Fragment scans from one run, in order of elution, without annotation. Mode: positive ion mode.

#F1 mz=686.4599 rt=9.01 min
strong (>30%): 686.4587
medium (5-30%): 158.9637 216.9231 218.9164 226.9500 666.0934 683.9280 684.4398
weak (<5%): 174.9512 200.9534 280.8982 307.2601 642.0688 654.4280 666.4316 684.6701 684.9521

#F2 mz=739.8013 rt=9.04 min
strong (>30%): 739.7995
medium (5-30%): 200.9538 226.9536 640.0472 640.3788 640.7169 695.7653
weak (<5%): 90.9759 158.9617 216.9236 264.9284 307.2621 336.9214 629.4214 641.0402 695.4426 696.1091 696.4493 707.4637 708.4732 708.9853 737.4686

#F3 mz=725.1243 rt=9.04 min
strong (>30%): 725.1221
medium (5-30%): 200.9518 625.3690 625.7094
weak (<5%): 216.9219 226.9520 252.8770 307.2660 320.8625 321.2327 497.3496 541.3758 586.4113 626.0421 626.3699 680.7677 681.0996 681.4277 687.4107 705.7610 710.1068 722.3893 722.4604 722.9676 723.4740

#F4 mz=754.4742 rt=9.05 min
strong (>30%): 752.4982 754.4764
medium (5-30%): 216.9219 226.9521 710.1126 710.4493 710.7847 711.1155 751.4872 751.9890
weak (<5%): 90.9765 158.9662 218.9200 307.2625 310.9325 412.8469 453.3275 497.3602 541.3796 585.4059 630.4329 654.7207 655.0627 729.1425 729.4523 739.4756 739.8199 750.9804

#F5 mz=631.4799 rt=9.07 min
strong (>30%): 631.4811
medium (5-30%): 226.9536
weak (<5%): 158.9638 612.0508 628.4058

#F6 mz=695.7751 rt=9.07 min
strong (>30%): 695.7745
medium (5-30%): 216.9256 226.9507 596.0177 596.3571
weak (<5%): 90.9776 158.9642 200.9531 218.9244 307.2670 308.2709 352.8943 354.9077 497.3498 596.6884 597.0175 597.3632 664.4521 671.4242 692.4615 693.4471

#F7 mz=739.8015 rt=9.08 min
strong (>30%): 695.7748 739.7988
medium (5-30%): 158.9650 200.9522 216.9238 226.9529 336.9264 413.2704 675.5168 695.4434 696.1088 708.4718 708.9766 737.5056
weak (<5%): 90.9766 307.2645 409.2984 453.3183 497.3411 498.3517 640.3828 676.4329 696.4336 707.9493 709.4709 714.7849 725.1653 725.4472

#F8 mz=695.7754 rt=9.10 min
strong (>30%): 695.7753
medium (5-30%): 158.9640 216.9233 226.9533 541.3749 596.3544 651.4141
weak (<5%): 90.9772 200.9556 218.9218 294.8672 307.2600 308.2652 362.9290 413.2733 420.8872 497.3527 585.4056 596.0261 596.6962 651.7419 652.0759 662.4333 662.9203 664.4563 692.4452

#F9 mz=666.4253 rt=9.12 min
strong (>30%): 663.4332 664.4468 666.4238
medium (5-30%): 158.9636 200.9542 226.9520 311.2977 497.3475 567.0107 662.9200 663.9373
weak (<5%): 140.0687 190.9212 216.9230 258.9106 307.2675 326.8990 336.9268 346.7881 362.9323 376.0508 541.3923 566.6690 567.3453 585.3984 622.0700 632.9117

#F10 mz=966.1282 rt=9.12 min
strong (>30%): 966.1278
weak (<5%): 158.9639 200.9537 216.9222 226.9540 307.2651 308.2672 352.9143 368.8852 420.8994 556.8813 624.8476 624.8849 816.4989 817.0076 817.5156 818.0209 899.5863 900.0896 900.5790 928.6075 929.0995 930.0833 962.6512

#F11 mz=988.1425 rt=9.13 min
strong (>30%): 988.1418
medium (5-30%): 226.9538 921.5981 922.1008 922.6036 923.1079
weak (<5%): 90.9772 158.9669 307.2675 308.2685 310.9308 446.9067 582.8699 838.5063 839.0144 950.6137 951.5969 967.9509

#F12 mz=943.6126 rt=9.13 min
strong (>30%): 943.6129
weak (<5%): 90.9772 133.0877 144.0802 158.9641 200.9539 226.9544 307.2680 308.2693 336.9299 404.9081 794.4880 794.9938 795.4907 795.9858 877.5786 878.0851 878.5695 912.0965 940.5944 941.1472 941.6018

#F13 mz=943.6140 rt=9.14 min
strong (>30%): 943.6146
weak (<5%): 133.0875 158.9642 200.9522 226.9554 307.2679 336.9270 368.8907 409.2918 413.2757 472.9066 488.8860 750.4590 794.4870 794.9904 795.4933 840.5526 877.5785 878.0790 878.5764 879.0770 920.9135 941.5477 941.6248

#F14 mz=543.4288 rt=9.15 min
strong (>30%): 543.4281
medium (5-30%): 200.9541
weak (<5%): 184.8891 226.8779 226.9568 252.8758 256.2649 283.2601 294.8672 312.2992 540.5413 541.3451

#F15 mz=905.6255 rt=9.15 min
strong (>30%): 905.6248
weak (<5%): 158.9654 200.9522 226.9529 307.2677 362.9321 430.9195 840.5504 877.5759 878.0736 901.5875 902.1146

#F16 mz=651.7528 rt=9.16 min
strong (>30%): 651.7505
medium (5-30%): 174.9538 184.8904 226.9524 497.3503 498.3547 619.4095 619.9067 620.4142 649.4424
weak (<5%): 158.9648 216.9248 242.9503 252.8811 310.9351 541.3826 542.3731 607.7239 618.3954 627.4041

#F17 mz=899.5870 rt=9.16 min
strong (>30%): 899.5875
medium (5-30%): 750.4622 750.9677
weak (<5%): 158.9646 199.1728 200.9530 216.9210 216.9414 226.9543 227.2026 294.9401 307.2677 352.9146 420.8965 488.8971 556.8813 559.5291 624.8756 751.4626 751.9632 833.5460 834.0602 834.5439 862.5656 863.0510 896.2218 897.0671 897.5760

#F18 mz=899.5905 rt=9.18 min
strong (>30%): 899.5878
medium (5-30%): 226.9540
weak (<5%): 90.9756 158.9634 200.9545 216.9249 307.2669 336.9277 352.9126 354.9011 362.9265 420.8906 453.3253 488.9024 556.8754 624.8565 692.8536 750.4607 750.9637 751.4617 833.5548 834.0491 834.5475 835.0515 862.5703 863.0803 863.5683 897.2195

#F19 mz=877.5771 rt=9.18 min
strong (>30%): 877.5764
medium (5-30%): 728.4543
weak (<5%): 158.9665 200.9534 216.9229 226.9550 307.2663 336.9299 472.8312 472.9131 608.7271 728.9517 729.4460 729.9562 744.4661 763.1680 811.5341 812.0407 812.5334 820.5145 840.5564 841.0606 841.5665 874.5624 875.6048 876.0580

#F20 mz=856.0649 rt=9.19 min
strong (>30%): 856.0636
medium (5-30%): 199.1709 227.2025 706.4389 706.9384
weak (<5%): 158.9662 200.9537 216.9219 218.9216 226.9554 228.2106 307.2673 308.2708 310.9308 352.9027 378.9202 394.8995 446.9055 514.8930 582.8836 707.4352 707.9410 792.4998 818.5597 819.0429 819.5378 853.2159 853.5646

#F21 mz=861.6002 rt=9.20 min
strong (>30%): 861.6026
weak (<5%): 90.9733 158.9654 200.9533 216.9242 226.9534 252.8798 307.2640 320.8650 388.8530 456.8462 833.5486 834.0461 857.5748 858.0695

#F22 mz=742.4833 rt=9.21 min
strong (>30%): 742.4845
medium (5-30%): 200.9539 226.9530 336.9300 718.7914 719.1255 719.4623 719.7999
weak (<5%): 216.9248 227.2053 252.8864 268.9434 307.2654 404.9167 472.9009 705.4666 706.9676 707.4616 707.9815 708.4736 708.9777 710.0073 720.1374 739.4838 740.4698

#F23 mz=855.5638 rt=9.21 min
strong (>30%): 855.5643
medium (5-30%): 158.9636 226.9543 310.9347 378.9199 706.4376 818.5427 819.0518
weak (<5%): 90.9781 200.9585 216.9269 242.9435 307.2678 310.8383 388.8539 446.8190 446.9102 456.8362 514.8956 582.8805 706.9395 789.5174 790.0178 790.5264 819.5446 828.5316 852.5983 853.5607

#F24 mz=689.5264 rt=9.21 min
strong (>30%): 226.9523 686.4648 686.9660 687.4730 689.5248
medium (5-30%): 90.9769 158.9643 200.9523 216.9265 352.8041 352.8952 659.4363 685.9609 686.3817 687.9780

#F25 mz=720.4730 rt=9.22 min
strong (>30%): 720.4729
medium (5-30%): 718.7954
weak (<5%): 90.9799 158.9651 174.9538 200.9558 216.9279 226.9527 227.2019 252.8756 307.2677 310.8418 310.9300 320.8686 346.7950 378.8243 378.9191 380.8276 620.3788 683.4347 683.9372 684.9594 686.4778 686.9693 700.4394 717.4363 718.4301 718.4682

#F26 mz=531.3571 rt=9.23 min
strong (>30%): 531.3575
medium (5-30%): 200.9544
weak (<5%): 90.9777 158.9661 184.8905 226.9529 283.2674 284.2702 339.3282 529.4213

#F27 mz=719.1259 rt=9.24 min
strong (>30%): 719.1282
medium (5-30%): 158.9668 174.9565 200.9553 226.9548 227.2026 242.9441 307.2666 310.8374 310.9302 320.8663 378.9087 388.8570 644.9282 683.4431 683.9347 686.4667 686.9711 700.1145 715.7975 715.9775
weak (<5%): 106.9654 216.9252 252.8790 312.8351 336.9287 704.4544

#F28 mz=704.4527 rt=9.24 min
strong (>30%): 226.9547 704.4551
medium (5-30%): 158.9650 200.9548 294.8685 362.8531 701.4579 701.9630
weak (<5%): 174.9566 216.9289 226.8786 227.9597 307.2653 336.9340 362.9285 430.8445 430.9206 685.4451 685.7819 700.4731 700.9546 702.4548

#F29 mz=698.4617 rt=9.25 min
strong (>30%): 698.4606
weak (<5%): 158.9657 200.9560 226.9547 227.2050 362.9297 661.4297 661.9250 664.4529 664.9612 674.7749 675.1003 675.4356 695.4340

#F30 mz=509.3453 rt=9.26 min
strong (>30%): 256.2661 283.2665 509.3450
medium (5-30%): 228.2366 274.2745 507.2917

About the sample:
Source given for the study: Marine Sediment
MS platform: impact
Sample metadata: extract: 50% methanol; method: C18 RP-UHPLC, positive mode, Bruker maXis Impact; material: marine reef sediment
Data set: SEED Sediment Samples Dec 2018
